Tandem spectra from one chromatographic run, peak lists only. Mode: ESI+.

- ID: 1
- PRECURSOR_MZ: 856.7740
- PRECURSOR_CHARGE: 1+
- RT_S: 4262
| Ion m/z | rel_int |
| ----- | ----- |
| 551.611 | 4 |
| 552.610 | 4 |
| 573.596 | 37 |
| 574.592 | 25 |
| 577.624 | 11 |
| 578.627 | 8 |
| 599.625 | 100 |
| 600.603 | 77 |
END

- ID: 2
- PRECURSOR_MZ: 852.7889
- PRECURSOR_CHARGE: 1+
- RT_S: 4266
| Ion m/z | rel_int |
| ----- | ----- |
| 551.711 | 22 |
| 552.691 | 60 |
| 553.674 | 60 |
| 577.731 | 25 |
| 578.709 | 90 |
| 579.671 | 100 |
| 835.939 | 11 |
END

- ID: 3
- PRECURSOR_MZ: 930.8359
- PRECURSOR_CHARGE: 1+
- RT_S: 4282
| Ion m/z | rel_int |
| ----- | ----- |
| 576.667 | 6 |
| 577.765 | 7 |
| 578.717 | 7 |
| 601.677 | 8 |
| 602.702 | 22 |
| 603.707 | 23 |
| 604.712 | 23 |
| 605.710 | 19 |
| 606.736 | 6 |
| 607.698 | 5 |
| 627.716 | 5 |
| 628.719 | 17 |
| 629.751 | 31 |
| 630.734 | 53 |
| 631.741 | 49 |
| 632.727 | 26 |
| 633.735 | 19 |
| 656.741 | 12 |
| 657.820 | 12 |
| 895.119 | 4 |
| 896.036 | 11 |
| 913.037 | 50 |
| 914.012 | 100 |
END

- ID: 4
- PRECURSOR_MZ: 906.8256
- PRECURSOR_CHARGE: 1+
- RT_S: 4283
| Ion m/z | rel_int |
| ----- | ----- |
| 579.662 | 7 |
| 601.671 | 12 |
| 602.719 | 19 |
| 603.608 | 64 |
| 604.650 | 87 |
| 605.647 | 100 |
| 606.665 | 99 |
| 607.664 | 85 |
| 608.669 | 47 |
| 609.695 | 33 |
| 621.697 | 6 |
| 623.627 | 32 |
| 625.678 | 32 |
| 627.690 | 16 |
| 631.759 | 5 |
| 632.719 | 9 |
| 633.707 | 7 |
| 871.970 | 14 |
| 889.002 | 12 |
| 889.934 | 94 |
END

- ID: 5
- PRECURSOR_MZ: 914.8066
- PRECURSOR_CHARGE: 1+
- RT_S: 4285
| Ion m/z | rel_int |
| ----- | ----- |
| 269.181 | 4 |
| 287.220 | 10 |
| 565.598 | 21 |
| 591.632 | 14 |
| 593.651 | 100 |
| 601.605 | 5 |
| 605.662 | 4 |
| 613.587 | 24 |
| 615.637 | 5 |
| 627.645 | 34 |
| 628.625 | 7 |
| 629.665 | 11 |
| 631.635 | 5 |
| 641.646 | 17 |
| 657.659 | 5 |
| 879.849 | 4 |
| 895.909 | 8 |
| 897.098 | 8 |
| 897.918 | 77 |
END

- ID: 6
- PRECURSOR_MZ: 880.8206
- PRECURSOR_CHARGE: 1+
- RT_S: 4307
| Ion m/z | rel_int |
| ----- | ----- |
| 577.724 | 26 |
| 578.732 | 91 |
| 579.730 | 100 |
| 580.726 | 68 |
| 581.708 | 66 |
| 605.769 | 18 |
| 606.758 | 75 |
| 607.736 | 81 |
| 864.006 | 16 |
END

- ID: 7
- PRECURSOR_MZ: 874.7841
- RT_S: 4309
| Ion m/z | rel_int |
| ----- | ----- |
| 551.619 | 4 |
| 573.594 | 6 |
| 575.602 | 87 |
| 577.614 | 90 |
| 601.587 | 100 |
| 603.605 | 11 |
| 839.845 | 10 |
| 857.838 | 65 |
END

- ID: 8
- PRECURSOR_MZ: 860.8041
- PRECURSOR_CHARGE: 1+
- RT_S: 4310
| Ion m/z | rel_int |
| ----- | ----- |
| 561.658 | 16 |
| 563.604 | 51 |
| 575.626 | 18 |
| 577.669 | 4 |
| 578.758 | 7 |
| 587.605 | 100 |
| 589.711 | 7 |
| 601.653 | 9 |
| 603.697 | 6 |
| 604.636 | 16 |
| 825.966 | 5 |
| 842.809 | 14 |
| 843.910 | 71 |
END

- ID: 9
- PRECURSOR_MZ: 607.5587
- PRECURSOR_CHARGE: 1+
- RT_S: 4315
| Ion m/z | rel_int |
| ----- | ----- |
| 135.074 | 13 |
| 136.055 | 5 |
| 137.078 | 14 |
| 149.091 | 11 |
| 151.116 | 15 |
| 153.105 | 6 |
| 163.116 | 6 |
| 165.146 | 9 |
| 179.165 | 6 |
| 247.264 | 27 |
| 248.279 | 26 |
| 249.277 | 20 |
| 250.287 | 9 |
| 265.292 | 100 |
| 266.285 | 98 |
| 267.274 | 81 |
| 268.256 | 32 |
| 293.292 | 6 |
| 294.311 | 7 |
| 321.315 | 15 |
| 322.344 | 22 |
| 323.367 | 8 |
| 324.351 | 5 |
| 325.371 | 6 |
| 341.380 | 18 |
| 342.377 | 21 |
| 532.670 | 25 |
| 533.687 | 5 |
END

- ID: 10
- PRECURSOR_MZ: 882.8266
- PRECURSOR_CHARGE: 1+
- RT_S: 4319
| Ion m/z | rel_int |
| ----- | ----- |
| 577.660 | 7 |
| 578.604 | 23 |
| 579.661 | 65 |
| 580.633 | 100 |
| 581.650 | 93 |
| 582.665 | 77 |
| 583.640 | 44 |
| 599.618 | 20 |
| 601.655 | 16 |
| 605.751 | 5 |
| 606.680 | 17 |
| 607.703 | 41 |
| 608.660 | 69 |
| 609.687 | 42 |
| 626.659 | 5 |
| 627.661 | 20 |
| 822.679 | 8 |
| 865.936 | 27 |
END

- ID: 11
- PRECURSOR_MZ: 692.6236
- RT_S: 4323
| Ion m/z | rel_int |
| ----- | ----- |
| 184.104 | 6 |
| 334.305 | 5 |
| 337.322 | 4 |
| 369.438 | 40 |
| 551.664 | 44 |
| 632.616 | 13 |
| 639.681 | 7 |
| 647.469 | 4 |
| 650.407 | 5 |
| 657.804 | 10 |
| 674.740 | 46 |
| 675.806 | 100 |
END

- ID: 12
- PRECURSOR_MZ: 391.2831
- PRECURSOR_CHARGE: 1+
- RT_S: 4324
| Ion m/z | rel_int |
| ----- | ----- |
| 71.041 | 13 |
| 113.031 | 23 |
| 148.961 | 99 |
| 166.963 | 25 |
| 261.019 | 13 |
| 279.129 | 100 |
| 373.417 | 5 |
END

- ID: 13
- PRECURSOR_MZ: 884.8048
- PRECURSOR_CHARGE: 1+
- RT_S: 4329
| Ion m/z | rel_int |
| ----- | ----- |
| 240.242 | 8 |
| 268.295 | 7 |
| 599.600 | 65 |
| 601.638 | 5 |
| 627.632 | 100 |
| 867.942 | 7 |
END

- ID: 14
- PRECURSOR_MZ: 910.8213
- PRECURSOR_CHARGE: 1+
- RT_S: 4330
| Ion m/z | rel_int |
| ----- | ----- |
| 268.263 | 8 |
| 565.670 | 10 |
| 625.638 | 100 |
| 626.635 | 12 |
| 627.645 | 21 |
| 629.690 | 6 |
| 653.683 | 21 |
| 893.878 | 10 |
END

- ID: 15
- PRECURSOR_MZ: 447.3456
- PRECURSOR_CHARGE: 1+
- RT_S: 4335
| Ion m/z | rel_int |
| ----- | ----- |
| 85.060 | 26 |
| 99.072 | 20 |
| 141.044 | 84 |
| 148.964 | 7 |
| 289.080 | 100 |
| 307.175 | 36 |
END

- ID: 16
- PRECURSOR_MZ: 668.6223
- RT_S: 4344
| Ion m/z | rel_int |
| ----- | ----- |
| 259.310 | 4 |
| 369.429 | 100 |
| 372.364 | 5 |
| 650.821 | 11 |
| 651.829 | 30 |
END

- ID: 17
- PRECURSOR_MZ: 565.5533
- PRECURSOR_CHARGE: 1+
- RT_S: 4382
| Ion m/z | rel_int |
| ----- | ----- |
| 113.061 | 14 |
| 123.127 | 5 |
| 125.132 | 7 |
| 127.021 | 12 |
| 137.164 | 7 |
| 141.097 | 20 |
| 151.154 | 7 |
| 155.140 | 23 |
| 165.177 | 8 |
| 169.165 | 30 |
| 179.184 | 4 |
| 183.147 | 24 |
| 197.174 | 18 |
| 211.250 | 8 |
| 225.221 | 5 |
| 235.281 | 6 |
| 239.246 | 24 |
| 253.293 | 36 |
| 257.281 | 6 |
| 297.342 | 44 |
| 299.352 | 8 |
| 309.367 | 100 |
| 325.390 | 5 |
| 507.618 | 5 |
| 547.535 | 38 |
| 548.593 | 17 |
END

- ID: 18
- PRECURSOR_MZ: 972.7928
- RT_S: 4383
| Ion m/z | rel_int |
| ----- | ----- |
| 575.645 | 15 |
| 587.660 | 15 |
| 589.653 | 15 |
| 591.663 | 6 |
| 601.624 | 93 |
| 603.652 | 23 |
| 615.716 | 5 |
| 629.762 | 13 |
| 647.823 | 9 |
| 648.649 | 8 |
| 649.691 | 42 |
| 650.650 | 43 |
| 651.651 | 75 |
| 657.702 | 7 |
| 659.815 | 6 |
| 671.709 | 48 |
| 673.731 | 73 |
| 675.725 | 100 |
| 685.743 | 24 |
| 687.796 | 16 |
| 699.781 | 27 |
| 701.812 | 8 |
| 937.955 | 19 |
| 955.383 | 8 |
| 956.032 | 90 |
END

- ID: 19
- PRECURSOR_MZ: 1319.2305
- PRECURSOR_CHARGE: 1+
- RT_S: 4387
| Ion m/z | rel_int |
| ----- | ----- |
| 692.964 | 8 |
| 822.853 | 7 |
| 883.138 | 28 |
| 913.482 | 8 |
| 920.966 | 21 |
| 965.091 | 19 |
| 1051.261 | 22 |
| 1067.511 | 27 |
| 1095.195 | 13 |
| 1101.352 | 15 |
| 1136.090 | 30 |
| 1220.217 | 20 |
| 1231.650 | 8 |
| 1259.556 | 24 |
| 1261.770 | 12 |
| 1270.682 | 11 |
| 1272.441 | 43 |
| 1300.872 | 7 |
| 1301.608 | 100 |
END

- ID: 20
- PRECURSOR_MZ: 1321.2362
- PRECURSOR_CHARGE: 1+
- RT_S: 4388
| Ion m/z | rel_int |
| ----- | ----- |
| 464.539 | 16 |
| 710.702 | 8 |
| 738.788 | 14 |
| 815.503 | 17 |
| 828.495 | 9 |
| 833.877 | 19 |
| 894.969 | 12 |
| 952.142 | 21 |
| 999.928 | 10 |
| 1004.062 | 33 |
| 1013.891 | 9 |
| 1147.271 | 19 |
| 1162.692 | 5 |
| 1187.299 | 6 |
| 1203.004 | 6 |
| 1246.481 | 13 |
| 1247.141 | 19 |
| 1259.634 | 16 |
| 1261.431 | 28 |
| 1269.212 | 17 |
| 1274.554 | 20 |
| 1277.142 | 15 |
| 1285.815 | 6 |
| 1291.823 | 9 |
| 1302.654 | 20 |
| 1303.629 | 100 |
| 1304.824 | 24 |
| 1312.463 | 19 |
END

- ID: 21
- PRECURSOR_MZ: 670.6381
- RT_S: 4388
| Ion m/z | rel_int |
| ----- | ----- |
| 165.125 | 11 |
| 295.059 | 10 |
| 303.211 | 11 |
| 308.146 | 11 |
| 369.409 | 46 |
| 371.460 | 79 |
| 411.443 | 26 |
| 438.253 | 13 |
| 508.238 | 12 |
| 523.621 | 25 |
| 539.863 | 13 |
| 550.756 | 10 |
| 565.716 | 17 |
| 572.545 | 15 |
| 583.678 | 10 |
| 585.650 | 18 |
| 599.607 | 10 |
| 610.755 | 14 |
| 612.879 | 23 |
| 614.805 | 19 |
| 624.862 | 10 |
| 626.729 | 10 |
| 634.648 | 32 |
| 635.580 | 33 |
| 643.297 | 10 |
| 652.600 | 100 |
| 653.716 | 73 |
| 654.912 | 19 |
END

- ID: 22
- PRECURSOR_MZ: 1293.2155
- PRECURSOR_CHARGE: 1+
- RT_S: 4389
| Ion m/z | rel_int |
| ----- | ----- |
| 679.840 | 9 |
| 734.682 | 8 |
| 763.868 | 8 |
| 808.955 | 15 |
| 815.497 | 15 |
| 927.916 | 19 |
| 1039.965 | 21 |
| 1042.050 | 76 |
| 1043.034 | 16 |
| 1057.771 | 11 |
| 1082.030 | 10 |
| 1084.789 | 11 |
| 1096.366 | 8 |
| 1099.862 | 9 |
| 1172.537 | 8 |
| 1178.612 | 12 |
| 1188.388 | 9 |
| 1200.360 | 14 |
| 1202.705 | 19 |
| 1225.288 | 11 |
| 1234.265 | 25 |
| 1239.605 | 19 |
| 1243.068 | 9 |
| 1259.365 | 22 |
| 1275.940 | 76 |
| 1276.653 | 100 |
| 1277.812 | 9 |
| 1285.489 | 21 |
END

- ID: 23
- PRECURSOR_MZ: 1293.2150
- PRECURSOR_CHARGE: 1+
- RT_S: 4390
| Ion m/z | rel_int |
| ----- | ----- |
| 473.409 | 14 |
| 583.777 | 17 |
| 721.589 | 14 |
| 732.901 | 21 |
| 783.692 | 19 |
| 871.676 | 12 |
| 897.138 | 13 |
| 1037.932 | 13 |
| 1038.615 | 15 |
| 1039.711 | 28 |
| 1040.582 | 17 |
| 1041.911 | 100 |
| 1059.747 | 26 |
| 1079.365 | 12 |
| 1096.918 | 23 |
| 1117.270 | 16 |
| 1125.802 | 14 |
| 1207.121 | 17 |
| 1209.792 | 23 |
| 1219.157 | 29 |
| 1230.594 | 14 |
| 1231.441 | 44 |
| 1233.528 | 75 |
| 1241.538 | 35 |
| 1246.395 | 18 |
| 1274.884 | 70 |
| 1275.566 | 97 |
| 1276.316 | 41 |
END

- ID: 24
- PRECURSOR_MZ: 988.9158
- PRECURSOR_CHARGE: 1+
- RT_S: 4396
| Ion m/z | rel_int |
| ----- | ----- |
| 576.631 | 4 |
| 577.631 | 7 |
| 578.660 | 6 |
| 601.680 | 12 |
| 602.665 | 38 |
| 603.663 | 39 |
| 604.651 | 27 |
| 605.683 | 28 |
| 606.759 | 7 |
| 607.706 | 6 |
| 685.755 | 10 |
| 686.787 | 44 |
| 687.767 | 59 |
| 688.787 | 41 |
| 689.780 | 56 |
| 690.788 | 36 |
| 691.789 | 56 |
| 714.810 | 9 |
| 715.781 | 17 |
| 954.096 | 13 |
| 971.117 | 5 |
| 972.025 | 100 |
END

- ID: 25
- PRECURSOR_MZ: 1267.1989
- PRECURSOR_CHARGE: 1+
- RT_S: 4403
| Ion m/z | rel_int |
| ----- | ----- |
| 578.595 | 12 |
| 627.361 | 11 |
| 752.786 | 13 |
| 809.000 | 11 |
| 827.907 | 14 |
| 858.191 | 10 |
| 870.174 | 15 |
| 870.969 | 16 |
| 883.946 | 17 |
| 886.283 | 19 |
| 997.076 | 23 |
| 1011.551 | 11 |
| 1037.105 | 11 |
| 1072.756 | 19 |
| 1118.076 | 16 |
| 1154.911 | 12 |
| 1165.445 | 12 |
| 1179.351 | 10 |
| 1191.941 | 14 |
| 1203.605 | 17 |
| 1205.438 | 12 |
| 1207.095 | 13 |
| 1208.357 | 13 |
| 1221.295 | 31 |
| 1223.344 | 19 |
| 1231.307 | 17 |
| 1245.607 | 19 |
| 1249.227 | 100 |
END

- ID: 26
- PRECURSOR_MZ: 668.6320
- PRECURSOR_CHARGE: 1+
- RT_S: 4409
| Ion m/z | rel_int |
| ----- | ----- |
| 218.215 | 6 |
| 295.088 | 5 |
| 301.847 | 6 |
| 309.331 | 5 |
| 311.344 | 26 |
| 367.226 | 6 |
| 368.273 | 5 |
| 383.457 | 8 |
| 440.428 | 6 |
| 508.818 | 5 |
| 513.555 | 6 |
| 544.697 | 9 |
| 575.365 | 7 |
| 577.879 | 7 |
| 581.613 | 5 |
| 585.764 | 6 |
| 592.456 | 5 |
| 608.585 | 19 |
| 609.513 | 11 |
| 610.545 | 10 |
| 611.680 | 7 |
| 613.461 | 10 |
| 632.663 | 18 |
| 633.693 | 5 |
| 650.693 | 100 |
| 651.583 | 37 |
| 653.178 | 5 |
| 660.139 | 10 |
END

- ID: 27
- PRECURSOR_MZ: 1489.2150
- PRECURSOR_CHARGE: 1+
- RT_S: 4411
| Ion m/z | rel_int |
| ----- | ----- |
| 731.767 | 22 |
| 732.815 | 17 |
| 760.017 | 32 |
| 774.814 | 45 |
| 789.529 | 27 |
| 844.767 | 38 |
| 852.085 | 22 |
| 878.001 | 57 |
| 899.040 | 100 |
| 928.903 | 61 |
| 942.788 | 88 |
| 970.749 | 47 |
| 1054.903 | 39 |
| 1110.647 | 18 |
| 1144.260 | 50 |
| 1233.225 | 33 |
| 1234.886 | 29 |
| 1280.401 | 22 |
| 1332.756 | 49 |
| 1360.284 | 38 |
| 1374.320 | 21 |
| 1402.554 | 25 |
| 1416.644 | 47 |
| 1430.811 | 28 |
| 1445.549 | 36 |
| 1448.125 | 80 |
| 1471.968 | 40 |
| 1472.762 | 60 |
END

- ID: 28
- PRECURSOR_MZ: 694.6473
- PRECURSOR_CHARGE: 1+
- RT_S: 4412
| Ion m/z | rel_int |
| ----- | ----- |
| 174.203 | 5 |
| 327.312 | 35 |
| 353.404 | 7 |
| 369.436 | 100 |
| 454.046 | 4 |
| 463.383 | 5 |
| 508.852 | 8 |
| 519.079 | 6 |
| 529.609 | 6 |
| 553.745 | 19 |
| 570.684 | 41 |
| 571.748 | 12 |
| 617.449 | 5 |
| 618.552 | 7 |
| 634.726 | 11 |
| 636.462 | 11 |
| 650.672 | 9 |
| 656.514 | 5 |
| 658.816 | 4 |
| 673.937 | 4 |
| 676.135 | 6 |
| 676.960 | 47 |
| 677.784 | 63 |
| 678.715 | 5 |
| 686.215 | 11 |
END

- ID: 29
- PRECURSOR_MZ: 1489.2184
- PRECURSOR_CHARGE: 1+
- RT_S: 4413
| Ion m/z | rel_int |
| ----- | ----- |
| 504.491 | 8 |
| 519.093 | 6 |
| 592.177 | 13 |
| 720.177 | 17 |
| 732.192 | 11 |
| 745.810 | 9 |
| 784.691 | 10 |
| 786.848 | 6 |
| 830.100 | 16 |
| 878.907 | 7 |
| 884.890 | 10 |
| 890.758 | 18 |
| 903.029 | 11 |
| 912.810 | 10 |
| 936.798 | 13 |
| 1105.360 | 15 |
| 1218.609 | 18 |
| 1236.959 | 12 |
| 1289.360 | 10 |
| 1355.905 | 16 |
| 1357.811 | 17 |
| 1383.792 | 8 |
| 1400.394 | 10 |
| 1429.838 | 17 |
| 1431.931 | 29 |
| 1447.522 | 11 |
| 1471.452 | 100 |
| 1480.213 | 26 |
END

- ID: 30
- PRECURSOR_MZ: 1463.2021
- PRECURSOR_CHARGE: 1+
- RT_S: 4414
| Ion m/z | rel_int |
| ----- | ----- |
| 631.779 | 10 |
| 744.551 | 19 |
| 758.724 | 15 |
| 785.804 | 25 |
| 836.525 | 8 |
| 872.307 | 15 |
| 935.764 | 10 |
| 943.963 | 26 |
| 1043.155 | 27 |
| 1048.388 | 18 |
| 1053.944 | 8 |
| 1178.310 | 15 |
| 1207.222 | 67 |
| 1330.846 | 18 |
| 1342.027 | 81 |
| 1349.320 | 10 |
| 1405.469 | 18 |
| 1406.411 | 9 |
| 1409.562 | 42 |
| 1411.669 | 16 |
| 1413.587 | 17 |
| 1426.395 | 14 |
| 1430.814 | 36 |
| 1436.555 | 12 |
| 1437.345 | 36 |
| 1444.763 | 100 |
| 1445.589 | 53 |
| 1454.553 | 42 |
END

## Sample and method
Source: Papio anubis
Instrument: LTQ Orbitrap Velos (Thermo Scientific)
Study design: Study of how moderate maternal nutrient restriction causing intrauterine growth restriction affects fetal baboon cardiac tissue. Lipidomics of fetal heart tissue was done, with fetuses from control-fed or 70% diet-restricted mothers.
Preparation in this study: Lipid extraction from fetal left ventricle tissue; nanoACQUITY UPLC HSS T3 reverse-phase column, positive ESI, LTQ Orbitrap Velos, m/z 200-2000.
Material: fetal cardiac tissue
Data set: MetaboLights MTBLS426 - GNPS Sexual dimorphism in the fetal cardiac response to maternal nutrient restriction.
